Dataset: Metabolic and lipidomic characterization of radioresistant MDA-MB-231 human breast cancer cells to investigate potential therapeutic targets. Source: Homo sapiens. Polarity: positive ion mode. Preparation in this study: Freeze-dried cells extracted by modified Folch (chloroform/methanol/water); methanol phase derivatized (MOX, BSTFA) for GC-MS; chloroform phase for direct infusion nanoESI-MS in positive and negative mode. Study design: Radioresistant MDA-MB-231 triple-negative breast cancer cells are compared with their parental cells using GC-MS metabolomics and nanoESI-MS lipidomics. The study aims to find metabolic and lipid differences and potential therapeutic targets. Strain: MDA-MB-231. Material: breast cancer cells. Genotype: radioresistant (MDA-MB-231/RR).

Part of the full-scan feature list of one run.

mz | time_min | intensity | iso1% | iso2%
586.2 | 0.34 | 3.2e4 | - | -
769.3 | 0.34 | 2.5e4 | - | -
484.8 | 0.34 | 2.2e4 | - | -
730.4 | 0.34 | 2.0e4 | - | -
592.6 | 0.34 | 4.3e4 | - | -
1009.8 | 0.34 | 4.2e4 | - | -
782.6 | 0.34 | 3.3e4 | - | -
1019.7 | 0.34 | 2.1e4 | - | -
778.1 | 0.34 | 2.0e4 | - | -
1040.2 | 0.34 | 2.0e4 | 95 | -
814.9 | 0.34 | 3.9e4 | - | -
1009.0 | 0.34 | 3.8e4 | - | -
759.6 | 0.34 | 2.9e4 | - | -
810.6 | 0.34 | 2.6e4 | - | -
613.2 | 0.34 | 2.6e4 | - | -
791.8 | 0.34 | 2.3e4 | - | -
537.0 | 0.34 | 2.1e4 | - | -
532.3 | 0.34 | 3.4e4 | - | -
720.4 | 0.34 | 4.3e4 | - | -
796.2 | 0.34 | 2.9e4 | - | -
791.5 | 0.34 | 2.3e4 | - | -
921.0 | 0.34 | 2.1e4 | - | -
533.1 | 0.34 | 2.0e4 | - | -
732.8 | 0.35 | 3.8e4 | - | -
576.6 | 0.35 | 3.5e4 | - | -
614.4 | 0.35 | 2.0e4 | - | -
594.2 | 0.35 | 4.2e4 | - | -
808.6 | 0.35 | 2.6e4 | - | -
656.8 | 0.35 | 2.6e4 | - | -
806.0 | 0.35 | 2.0e4 | 75 | -
792.5 | 0.35 | 2.0e4 | - | -
613.0 | 0.35 | 3.3e4 | - | -
762.5 | 0.35 | 3.3e4 | - | -
687.2 | 0.35 | 3.1e4 | - | -
921.1 | 0.35 | 2.0e4 | - | -
508.7 | 0.35 | 3.5e4 | - | -
685.1 | 0.35 | 2.8e4 | - | -
811.5 | 0.35 | 2.4e4 | - | -
747.6 | 0.35 | 2.2e4 | - | -
1014.7 | 0.35 | 2.1e4 | - | -
640.6 | 0.35 | 2.4e4 | - | -
1019.2 | 0.35 | 2.4e4 | 75 | -
1038.9 | 0.35 | 2.4e4 | - | -
1169.6 | 0.35 | 2.1e4 | - | -
563.2 | 0.36 | 4.1e4 | - | -
774.7 | 0.36 | 3.3e4 | - | -
579.4 | 0.36 | 3.2e4 | - | -
1014.3 | 0.36 | 3.1e4 | - | -
1041.5 | 0.36 | 2.8e4 | - | -
598.7 | 0.36 | 2.3e4 | - | -
623.2 | 0.36 | 2.3e4 | - | -
783.6 | 0.36 | 2.2e4 | - | -
1062.0 | 0.36 | 2.1e4 | - | -
600.7 | 0.36 | 2.1e4 | - | -
688.3 | 0.36 | 2.0e4 | - | -
562.9 | 0.36 | 3.6e4 | - | -
1035.4 | 0.36 | 3.1e4 | - | -
734.6 | 0.36 | 2.9e4 | - | -
719.7 | 0.36 | 2.3e4 | - | -
616.9 | 0.36 | 2.2e4 | 62 | -
747.0 | 0.36 | 2.5e4 | - | -
640.1 | 0.36 | 2.3e4 | - | -
769.4 | 0.36 | 2.3e4 | 58 | -
643.4 | 0.36 | 2.1e4 | - | -
672.8 | 0.36 | 2.0e4 | - | -
840.5 | 0.36 | 2.9e4 | - | -
824.8 | 0.36 | 2.2e4 | - | -
1070.7 | 0.36 | 2.2e4 | - | -
830.7 | 0.36 | 2.1e4 | - | -
639.1 | 0.36 | 2.0e4 | - | -
608.2 | 0.36 | 3.3e4 | - | -
596.0 | 0.36 | 3.0e4 | - | -
1168.4 | 0.36 | 2.8e4 | 78 | -
796.7 | 0.36 | 2.7e4 | - | -
631.2 | 0.36 | 2.6e4 | - | -
897.0 | 0.36 | 2.5e4 | - | -
626.1 | 0.36 | 2.4e4 | - | -
587.2 | 0.36 | 2.2e4 | - | -
894.7 | 0.36 | 2.1e4 | - | -
763.3 | 0.36 | 2.0e4 | - | -
584.9 | 0.37 | 3.8e4 | - | -
768.5 | 0.37 | 3.2e4 | - | -
806.2 | 0.37 | 2.9e4 | - | -
615.0 | 0.37 | 2.5e4 | - | -
894.8 | 0.37 | 2.4e4 | - | -
582.7 | 0.37 | 2.2e4 | - | -
616.7 | 0.37 | 2.1e4 | - | -
641.8 | 0.37 | 2.0e4 | - | -
827.4 | 0.37 | 3.2e4 | - | -
985.3 | 0.37 | 3.0e4 | 94 | -
806.6 | 0.37 | 2.7e4 | - | -
812.8 | 0.37 | 2.6e4 | - | -
590.9 | 0.37 | 2.6e4 | - | -
719.3 | 0.37 | 2.5e4 | - | -
812.6 | 0.37 | 2.5e4 | - | -
613.4 | 0.37 | 2.4e4 | - | -
596.7 | 0.37 | 2.2e4 | - | -
639.8 | 0.37 | 2.1e4 | - | -
639.1 | 0.37 | 2.1e4 | - | -
895.4 | 0.37 | 3.9e4 | - | -
842.8 | 0.37 | 2.2e4 | - | -
777.2 | 0.37 | 2.1e4 | - | -
776.7 | 0.37 | 2.5e4 | - | -
595.9 | 0.37 | 2.3e4 | - | -
823.4 | 0.37 | 2.2e4 | - | -
746.5 | 0.38 | 2.8e4 | - | -
796.0 | 0.38 | 2.6e4 | - | -
704.8 | 0.38 | 2.4e4 | - | -
791.0 | 0.38 | 2.3e4 | - | -
676.1 | 0.38 | 2.3e4 | - | -
1008.6 | 0.38 | 2.2e4 | - | -
811.5 | 0.38 | 2.0e4 | - | -
732.7 | 0.38 | 3.9e4 | - | -
532.0 | 0.38 | 3.5e4 | - | -
826.1 | 0.38 | 2.6e4 | - | -
747.6 | 0.38 | 2.6e4 | - | -
986.5 | 0.38 | 2.6e4 | - | -
642.9 | 0.38 | 2.5e4 | - | -
641.1 | 0.38 | 2.3e4 | - | -
606.7 | 0.38 | 2.2e4 | - | -
625.4 | 0.38 | 3.0e4 | - | -
821.5 | 0.38 | 2.7e4 | - | -
580.2 | 0.38 | 2.7e4 | - | -
1036.5 | 0.38 | 2.7e4 | 79 | -
824.6 | 0.38 | 2.7e4 | 66 | -
835.7 | 0.38 | 2.2e4 | - | -
732.0 | 0.38 | 2.2e4 | - | -
706.7 | 0.38 | 2.0e4 | - | -
798.4 | 0.38 | 3.1e4 | - | -
817.0 | 0.38 | 2.9e4 | - | -
720.8 | 0.38 | 2.9e4 | - | -
795.7 | 0.38 | 2.5e4 | - | -
1038.7 | 0.38 | 2.3e4 | 89 | -
778.4 | 0.38 | 2.2e4 | - | -
747.0 | 0.38 | 2.1e4 | - | -
703.2 | 0.38 | 3.4e4 | - | -
822.7 | 0.38 | 3.2e4 | - | -
808.3 | 0.38 | 2.9e4 | - | -
784.8 | 0.38 | 2.6e4 | - | -
580.5 | 0.38 | 2.5e4 | - | -
624.0 | 0.38 | 2.2e4 | - | -
812.4 | 0.38 | 2.0e4 | - | -
758.5 | 0.39 | 4.0e4 | - | -
762.4 | 0.39 | 3.9e4 | - | -
615.0 | 0.39 | 2.9e4 | - | -
576.0 | 0.39 | 2.7e4 | - | -
580.9 | 0.39 | 2.3e4 | - | -
1015.3 | 0.39 | 2.1e4 | - | -
564.1 | 0.39 | 2.1e4 | - | -
1007.7 | 0.39 | 2.1e4 | - | -
1019.6 | 0.39 | 2.0e4 | 76 | -
766.5 | 0.39 | 2.0e4 | - | -
897.1 | 0.39 | 2.8e4 | - | -
1054.3 | 0.39 | 2.2e4 | - | -
564.1 | 0.39 | 2.1e4 | - | -
657.4 | 0.39 | 2.0e4 | - | -
611.9 | 0.39 | 3.9e4 | - | -
720.0 | 0.39 | 3.7e4 | - | -
805.3 | 0.39 | 3.2e4 | - | -
684.0 | 0.39 | 2.8e4 | - | -
522.3 | 0.39 | 2.5e4 | - | -
485.0 | 0.39 | 2.3e4 | - | -
707.6 | 0.39 | 2.2e4 | - | -
688.3 | 0.39 | 2.0e4 | - | -
798.8 | 0.39 | 3.4e4 | - | -
830.9 | 0.39 | 2.5e4 | - | -
1057.0 | 0.39 | 2.3e4 | - | -
627.8 | 0.39 | 2.1e4 | - | -
623.0 | 0.39 | 3.0e4 | - | -
795.9 | 0.39 | 2.9e4 | - | -
772.6 | 0.39 | 2.6e4 | - | -
523.0 | 0.39 | 2.3e4 | - | -
703.6 | 0.40 | 3.7e4 | - | -
508.7 | 0.40 | 2.7e4 | - | -
531.7 | 0.40 | 2.7e4 | - | -
590.5 | 0.40 | 2.6e4 | - | -
563.1 | 0.40 | 4.3e4 | - | -
686.0 | 0.40 | 2.7e4 | - | -
790.5 | 0.40 | 2.4e4 | 78 | -
628.9 | 0.40 | 2.4e4 | - | -
813.7 | 0.40 | 2.4e4 | - | -
614.1 | 0.40 | 2.2e4 | - | -
636.4 | 0.40 | 2.1e4 | - | -
814.9 | 0.40 | 3.3e4 | - | -
625.4 | 0.40 | 2.5e4 | - | -
1168.2 | 0.40 | 2.5e4 | 69 | -
624.3 | 0.40 | 2.3e4 | - | -
735.7 | 0.40 | 2.2e4 | - | -
735.4 | 0.40 | 2.2e4 | - | -
1035.4 | 0.40 | 2.1e4 | - | -
642.0 | 0.40 | 2.0e4 | - | -
762.4 | 0.40 | 3.5e4 | - | -
721.2 | 0.40 | 3.0e4 | 49 | -
1015.0 | 0.40 | 2.6e4 | - | -
820.7 | 0.40 | 3.1e4 | 58 | -
607.9 | 0.40 | 3.1e4 | - | -
768.4 | 0.40 | 3.1e4 | 60 | -
790.8 | 0.40 | 2.3e4 | - | -
828.3 | 0.40 | 2.2e4 | - | -
785.1 | 0.41 | 3.5e4 | - | -
